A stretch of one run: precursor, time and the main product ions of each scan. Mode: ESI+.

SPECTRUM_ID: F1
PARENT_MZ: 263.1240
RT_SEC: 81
# M/Z,Relative intensity [%]
70.0327,100.0
81.0033,4.7
82.0214,4.3
84.0490,11.2
86.0663,12.3
91.0250,7.3
97.0363,12.5
103.0230,7.6
113.9332,4.4
118.0598,5.6
120.0536,18.0
137.0712,4.7
142.0424,4.4
145.0793,4.5
146.0371,5.2
154.0369,5.8
201.1117,4.4

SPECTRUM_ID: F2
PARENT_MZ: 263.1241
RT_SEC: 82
# M/Z,Relative intensity [%]
70.0323,100.0
86.0657,10.3
87.0687,4.2
93.0401,3.7
105.0053,8.1
118.0364,3.8
120.0546,20.9
123.0549,7.9
142.0395,4.3
146.0385,5.5
150.0327,6.3
152.9950,4.2
166.0635,6.7
169.0212,4.3
170.0370,9.1
179.0164,3.6
197.1050,3.6
263.1210,4.0

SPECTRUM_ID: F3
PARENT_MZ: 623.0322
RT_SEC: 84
# M/Z,Relative intensity [%]
289.9308,4.7
331.9433,10.5
351.9481,8.3
393.9624,17.5
413.9699,11.6
415.9644,14.0
455.9813,16.5
457.9789,5.4
475.9885,16.6
477.9835,34.4
540.0024,87.7
541.0052,9.0
558.0148,25.9
623.0314,100.0

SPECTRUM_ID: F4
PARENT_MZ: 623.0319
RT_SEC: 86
# M/Z,Relative intensity [%]
289.9298,7.4
290.9137,4.5
331.9438,11.7
333.9364,4.5
351.9488,7.1
353.9468,5.4
373.9544,4.3
393.9626,19.6
413.9692,10.6
415.9659,10.7
455.9808,17.7
457.9798,3.9
475.9893,18.3
477.9852,33.8
478.9871,4.5
540.0032,82.7
541.0072,8.5
558.0143,24.3
623.0315,100.0

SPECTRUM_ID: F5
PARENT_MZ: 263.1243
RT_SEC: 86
# M/Z,Relative intensity [%]
70.0313,16.7
72.0480,5.5
84.0145,10.6
86.0652,13.3
105.0069,6.4
110.0435,10.4
115.0267,5.8
120.0526,5.8
122.0450,5.7
129.0392,6.4
131.0563,5.9
133.0043,9.3
142.0396,19.4
156.0535,13.5
170.0389,100.0
171.0409,17.7
188.0499,38.9
189.0315,5.4
203.0089,13.2

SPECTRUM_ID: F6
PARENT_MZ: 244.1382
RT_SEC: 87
# M/Z,Relative intensity [%]
83.0188,19.2
84.9978,100.0
101.0315,7.9
144.0781,6.3
185.0602,12.0

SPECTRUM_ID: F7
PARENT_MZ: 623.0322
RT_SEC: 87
# M/Z,Relative intensity [%]
289.9295,4.0
331.9423,7.2
351.9500,5.1
393.9620,14.9
413.9701,8.6
415.9642,9.3
455.9830,14.1
457.9767,4.0
475.9875,15.8
477.9846,27.2
540.0034,76.7
541.0044,8.8
558.0140,26.3
623.0317,100.0

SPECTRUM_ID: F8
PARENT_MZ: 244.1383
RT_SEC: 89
# M/Z,Relative intensity [%]
83.0184,23.2
84.9977,100.0
86.0011,5.5
101.0309,7.2
144.0771,6.2
185.0601,12.5

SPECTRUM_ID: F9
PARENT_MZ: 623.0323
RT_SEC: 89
# M/Z,Relative intensity [%]
289.9300,4.5
331.9416,9.4
351.9525,6.5
353.9473,4.5
393.9615,18.9
413.9715,10.4
415.9657,10.6
455.9835,18.6
475.9894,18.8
477.9847,37.4
540.0030,88.9
541.0063,8.3
558.0143,26.6
623.0313,100.0

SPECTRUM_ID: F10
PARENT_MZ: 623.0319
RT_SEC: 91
# M/Z,Relative intensity [%]
289.9284,5.0
331.9437,10.4
351.9519,6.7
353.9472,4.3
393.9620,17.4
413.9705,11.3
415.9649,9.2
455.9830,14.9
457.9792,4.7
475.9908,16.9
477.9846,29.0
540.0033,83.3
541.0080,7.8
558.0135,29.0
623.0316,100.0

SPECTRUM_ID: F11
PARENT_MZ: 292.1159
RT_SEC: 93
# M/Z,Relative intensity [%]
84.0143,3.3
115.0246,4.3
118.0376,4.8
119.0232,4.8
120.0526,10.5
130.0396,6.3
132.0545,8.9
136.0518,12.7
144.0562,24.2
146.0362,44.8
147.0380,7.9
159.0693,15.6
170.0375,10.6
188.0500,100.0
189.0547,11.9
205.0784,6.1

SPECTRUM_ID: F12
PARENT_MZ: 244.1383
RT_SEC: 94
# M/Z,Relative intensity [%]
83.0181,17.5
84.9978,100.0
86.0006,4.2
101.0307,4.2
144.0567,3.3
185.0610,12.2

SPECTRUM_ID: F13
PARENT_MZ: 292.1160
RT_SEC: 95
# M/Z,Relative intensity [%]
91.0252,5.8
118.0383,5.7
119.0218,4.8
120.0538,10.1
130.0407,11.0
132.0560,11.5
136.0527,9.0
142.0412,3.2
144.0553,17.8
146.0362,48.6
147.0386,6.5
158.0599,3.1
159.0698,16.7
170.0385,10.8
188.0499,100.0
189.0533,12.6
205.0764,8.3

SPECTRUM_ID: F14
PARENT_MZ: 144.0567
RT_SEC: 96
# M/Z,Relative intensity [%]
77.0069,8.5
89.0063,2.0
91.0237,11.4
95.0194,5.9
99.0141,2.5
101.0100,2.8
103.0261,10.9
105.0148,6.1
115.0273,36.6
116.0349,7.5
117.0314,18.0
118.0370,4.1
121.9935,2.5
126.0205,3.8
127.0280,11.2
128.0255,26.5
129.0283,7.1
140.0256,2.0
142.0411,8.0
144.0563,100.0

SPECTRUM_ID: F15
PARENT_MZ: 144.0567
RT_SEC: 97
# M/Z,Relative intensity [%]
77.0074,10.7
78.0115,1.7
89.0085,4.7
90.0167,1.8
91.0247,14.4
95.0204,3.5
102.0178,2.8
103.0255,14.2
104.0268,1.7
105.0169,7.1
111.9938,2.7
113.0030,1.6
115.0268,39.6
116.0325,13.7
117.0318,22.7
118.0410,4.0
126.0196,5.6
127.0285,13.7
128.0245,19.8
129.0302,6.7
130.0235,2.3
134.0345,1.5
142.0408,12.5
144.0561,100.0

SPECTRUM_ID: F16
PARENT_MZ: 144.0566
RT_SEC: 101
# M/Z,Relative intensity [%]
77.0086,7.7
90.0171,2.7
91.0250,19.6
95.0188,6.4
101.0127,3.2
103.0254,12.7
104.0286,3.4
105.0160,7.8
113.0002,4.7
115.0265,33.4
116.0329,10.9
117.0319,24.6
118.0392,8.9
119.0227,2.4
126.0206,5.5
127.0276,13.8
128.0256,17.8
129.0289,7.8
142.0414,13.9
144.0562,100.0

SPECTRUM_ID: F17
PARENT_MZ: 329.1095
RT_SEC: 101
# M/Z,Relative intensity [%]
70.0312,8.6
86.0663,6.4
110.0414,6.8
123.9875,3.3
130.9928,4.1
132.9709,3.2
142.0273,3.0
167.0118,3.4
167.0475,4.6
170.0667,5.0
185.0216,4.0
185.0556,7.6
195.1337,3.8
199.0854,4.0
211.0340,3.6
229.1360,15.1
239.0049,7.9
267.1055,5.2
268.1100,3.5
269.0823,5.3
311.0964,46.8
312.1649,3.2
327.0921,9.9
329.1099,100.0

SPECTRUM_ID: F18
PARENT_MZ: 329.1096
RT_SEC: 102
# M/Z,Relative intensity [%]
70.0327,6.7
84.0501,3.1
130.9894,3.1
140.0408,3.5
152.9948,3.0
170.0412,3.1
179.0160,3.9
185.0253,4.2
185.0570,4.2
187.0044,3.5
199.0076,3.0
202.9839,5.5
209.0589,3.4
217.0255,3.6
220.9937,13.1
227.0703,5.6
229.1363,7.8
237.1028,3.9
239.0016,11.0
249.0936,3.0
251.0716,4.2
258.1161,4.2
267.1064,16.8
311.0999,48.8
312.1027,7.5
327.0933,5.6
329.1104,100.0

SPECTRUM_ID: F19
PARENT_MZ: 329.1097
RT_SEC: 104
# M/Z,Relative intensity [%]
70.0338,3.1
127.0599,3.0
136.9659,3.2
140.0436,3.0
150.9839,3.8
156.0602,3.0
167.0437,3.5
171.0887,3.8
179.0125,5.2
183.0110,3.4
185.0291,7.4
185.0576,5.5
187.0096,3.0
187.0886,3.0
189.0166,3.0
202.9815,7.6
203.9854,3.4
220.9935,10.8
229.1398,13.8
239.0036,10.6
267.1029,11.1
269.0831,9.5
278.9717,3.2
311.0968,37.7
327.0917,6.1
329.1093,100.0

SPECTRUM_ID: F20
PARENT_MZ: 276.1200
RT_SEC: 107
# M/Z,Relative intensity [%]
118.0382,8.3
130.0401,5.8
132.0544,7.2
144.0570,14.2
146.0362,61.2
147.0414,4.7
159.0687,13.3
170.0380,6.1
188.0502,100.0
189.0527,9.4
205.0779,6.7

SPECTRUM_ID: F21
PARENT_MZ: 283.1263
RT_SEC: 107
# M/Z,Relative intensity [%]
84.0488,4.2
97.0098,4.1
105.0419,5.2
107.0585,5.2
108.0183,6.6
123.0542,6.1
130.9922,8.7
132.9697,5.2
133.0738,4.0
133.9801,5.8
136.0153,7.9
142.1000,5.7
150.0684,7.8
152.9916,4.4
164.0111,48.2
173.0098,4.5
180.0801,4.8
180.9953,4.5
182.0238,100.0
183.0276,9.4
187.0075,7.1
199.0061,4.5
206.0609,24.6
207.0630,4.0
223.0791,4.2
224.0738,44.5
225.0820,7.3
239.0059,4.5
241.1069,4.6
248.0881,8.2
283.1237,29.6

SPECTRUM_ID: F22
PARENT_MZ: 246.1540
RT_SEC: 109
# M/Z,Relative intensity [%]
84.0508,5.3
84.9975,100.0
86.0014,5.9
86.0660,34.5
95.0190,3.3
107.0213,5.7
130.0430,4.4
130.9899,11.3
144.0762,9.8
150.9843,3.9
156.9580,3.2
167.0831,3.1
187.0754,9.3
246.1522,10.5

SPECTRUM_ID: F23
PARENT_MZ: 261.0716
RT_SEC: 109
# M/Z,Relative intensity [%]
118.0387,3.6
142.0408,28.5
145.0526,6.6
146.0341,4.6
170.0385,100.0
171.0417,10.4
188.0499,25.0
189.0541,3.4

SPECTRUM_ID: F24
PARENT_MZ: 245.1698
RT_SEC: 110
# M/Z,Relative intensity [%]
67.0219,3.4
69.0378,13.5
84.0517,3.6
84.9975,100.0
86.0656,97.2
105.0415,5.7
129.0738,3.4
130.9899,4.1
144.0763,11.7
187.0739,5.9
243.0857,3.5

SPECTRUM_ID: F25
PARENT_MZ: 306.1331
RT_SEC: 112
# M/Z,Relative intensity [%]
72.0495,4.4
74.0287,6.4
86.0659,4.2
109.0379,5.4
110.0413,8.5
118.0370,5.7
129.0399,3.1
129.0751,3.2
130.0402,3.8
144.0571,12.0
145.0751,3.2
146.0360,43.8
147.0380,4.4
151.0101,3.6
153.0224,3.5
158.0621,3.4
159.0682,18.9
170.0373,10.1
184.0492,4.9
188.0497,100.0
189.0548,17.2
201.0262,3.9
205.0766,8.7
214.0675,3.2

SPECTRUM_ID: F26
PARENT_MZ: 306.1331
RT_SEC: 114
# M/Z,Relative intensity [%]
74.0270,5.5
86.0652,5.7
106.0407,5.5
118.0371,4.4
129.0392,6.4
130.0411,7.7
132.0555,7.7
142.0374,5.4
144.0576,9.8
146.0356,32.5
149.0717,4.6
159.0674,11.7
170.0441,6.1
172.0457,4.4
185.0497,8.1
188.0508,100.0
189.0547,12.4
206.0553,5.0
213.0220,4.3
217.0162,4.6
234.1027,5.0

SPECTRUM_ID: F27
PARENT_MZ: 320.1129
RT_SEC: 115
# M/Z,Relative intensity [%]
86.0646,3.8
97.0119,3.7
118.0377,8.7
120.0548,4.3
130.0396,20.3
132.0567,16.0
143.0216,17.2
144.0567,4.3
146.0359,42.0
147.0369,9.7
158.0615,6.1
159.0696,24.0
169.0520,8.7
170.0387,9.4
171.0703,3.5
182.0395,3.5
188.0502,100.0
189.0536,12.2
205.0755,5.1
215.0636,5.1
239.0648,3.9
243.0604,5.3
274.1033,7.2

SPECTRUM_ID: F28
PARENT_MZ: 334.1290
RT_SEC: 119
# M/Z,Relative intensity [%]
84.0136,11.7
102.0253,8.3
125.0424,3.3
130.0384,22.7
132.0551,11.2
139.0269,4.3
144.0559,8.2
146.0370,27.5
147.0411,4.2
157.0372,3.9
159.0692,18.1
170.0388,5.8
187.0650,5.4
188.0502,100.0
189.0537,4.7
205.0783,6.1
225.0851,4.4
270.1099,17.5
316.1124,3.6

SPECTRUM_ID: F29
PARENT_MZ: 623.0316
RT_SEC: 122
# M/Z,Relative intensity [%]
289.9298,5.4
290.9126,3.6
331.9426,6.9
351.9504,6.9
393.9625,14.5
413.9713,10.7
415.9654,10.2
455.9828,14.7
457.9779,4.0
475.9889,14.9
477.9838,26.9
540.0040,78.7
541.0056,5.3
558.0154,23.1
623.0320,100.0

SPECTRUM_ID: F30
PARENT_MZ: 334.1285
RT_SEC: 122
# M/Z,Relative intensity [%]
84.0135,13.2
86.0654,3.1
118.0373,4.2
125.0460,5.1
130.0402,20.4
132.0563,14.6
139.0262,3.6
140.0426,3.8
144.0568,3.7
146.0359,34.2
153.0430,5.3
157.0378,5.2
159.0693,29.2
167.0871,3.5
170.0387,11.7
171.0410,3.2
187.0675,11.9
188.0505,100.0
189.0560,7.6
205.0784,14.7
218.1204,4.0
225.0829,7.2
253.0828,9.6
270.1079,8.7
280.0930,4.8
316.1131,4.7

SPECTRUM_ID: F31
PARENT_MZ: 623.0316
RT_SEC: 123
# M/Z,Relative intensity [%]
269.9229,4.2
289.9298,5.0
290.9132,4.1
291.9252,4.0
331.9394,8.1
351.9515,8.0
353.9462,4.6
393.9615,21.1
413.9704,11.0
415.9646,12.2
455.9816,17.7
457.9754,4.6
475.9878,16.1
477.9830,35.3
540.0038,88.1
541.0039,8.9
558.0130,29.0
623.0313,100.0

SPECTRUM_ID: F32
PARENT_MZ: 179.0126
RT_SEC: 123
# M/Z,Relative intensity [%]
65.0052,4.3
77.0094,3.4
91.0255,7.7
93.0017,4.5
95.0244,3.9
102.9935,4.4
105.0011,3.2
107.9906,3.5
111.0160,4.4
118.9534,3.3
118.9858,100.0
120.9995,10.7
135.9895,49.6
149.0099,7.8
163.9902,7.6
179.0126,48.7

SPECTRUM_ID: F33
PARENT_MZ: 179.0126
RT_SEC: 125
# M/Z,Relative intensity [%]
65.0054,12.4
77.0058,4.5
84.9300,3.4
105.0084,5.5
107.9952,4.0
118.9859,100.0
119.9887,3.9
121.0027,19.0
135.9914,58.7
149.0123,5.7
151.0132,5.1
163.9870,6.0
179.0123,48.8

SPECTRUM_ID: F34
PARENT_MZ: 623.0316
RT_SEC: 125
# M/Z,Relative intensity [%]
289.9309,4.0
331.9441,7.7
351.9489,5.8
353.9441,4.0
393.9626,16.4
413.9679,9.0
415.9641,10.5
455.9828,13.9
457.9784,6.0
475.9872,14.6
477.9846,33.0
540.0027,81.2
541.0073,8.1
558.0150,22.9
623.0308,100.0

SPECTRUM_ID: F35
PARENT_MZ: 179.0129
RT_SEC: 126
# M/Z,Relative intensity [%]
65.0055,10.1
105.0141,3.1
118.9864,100.0
121.0016,14.2
135.9906,48.0
136.9936,9.2
149.0069,4.8
151.0131,3.4
163.9895,6.5
179.0128,57.1

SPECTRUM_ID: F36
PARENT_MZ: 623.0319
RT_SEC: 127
# M/Z,Relative intensity [%]
289.9309,5.4
331.9424,8.0
333.9397,3.9
351.9487,5.8
393.9615,16.5
413.9724,8.9
415.9658,10.0
455.9832,15.0
457.9748,5.1
475.9878,15.9
477.9845,27.5
478.9842,4.7
540.0035,81.8
541.0063,8.9
558.0162,25.7
623.0321,100.0

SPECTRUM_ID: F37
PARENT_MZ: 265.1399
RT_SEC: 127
# M/Z,Relative intensity [%]
70.0325,8.4
72.0482,40.6
86.0665,3.8
103.0262,8.8
116.0446,9.7
120.0543,100.0
121.0578,6.0
166.0643,11.9

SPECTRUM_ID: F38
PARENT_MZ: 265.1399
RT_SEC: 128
# M/Z,Relative intensity [%]
72.0481,33.2
103.0258,5.8
116.0433,5.1
120.0544,100.0
121.0566,7.8
166.0633,14.1

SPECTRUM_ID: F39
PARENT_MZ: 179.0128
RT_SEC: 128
# M/Z,Relative intensity [%]
64.9905,3.3
65.0056,6.5
77.0062,3.0
105.0075,3.2
118.9859,100.0
121.0015,9.6
135.9906,55.2
136.9913,3.9
149.0092,3.0
163.9855,5.1
179.0137,46.3

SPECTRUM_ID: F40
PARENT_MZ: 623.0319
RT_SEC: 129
# M/Z,Relative intensity [%]
289.9306,3.5
331.9427,7.9
351.9502,3.7
353.9445,3.5
393.9614,14.5
413.9705,9.8
415.9662,11.7
455.9828,12.3
457.9756,4.0
475.9893,12.8
477.9853,27.8
540.0038,76.0
541.0052,6.7
558.0140,25.1
623.0318,100.0

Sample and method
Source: Gymnopilus ventricosus
Mass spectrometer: impact HD
Material: mushroom fruiting body tissue
Extract: methanol
Setting: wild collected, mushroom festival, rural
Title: Mount Pisgah Mushrooms 2019 Samples
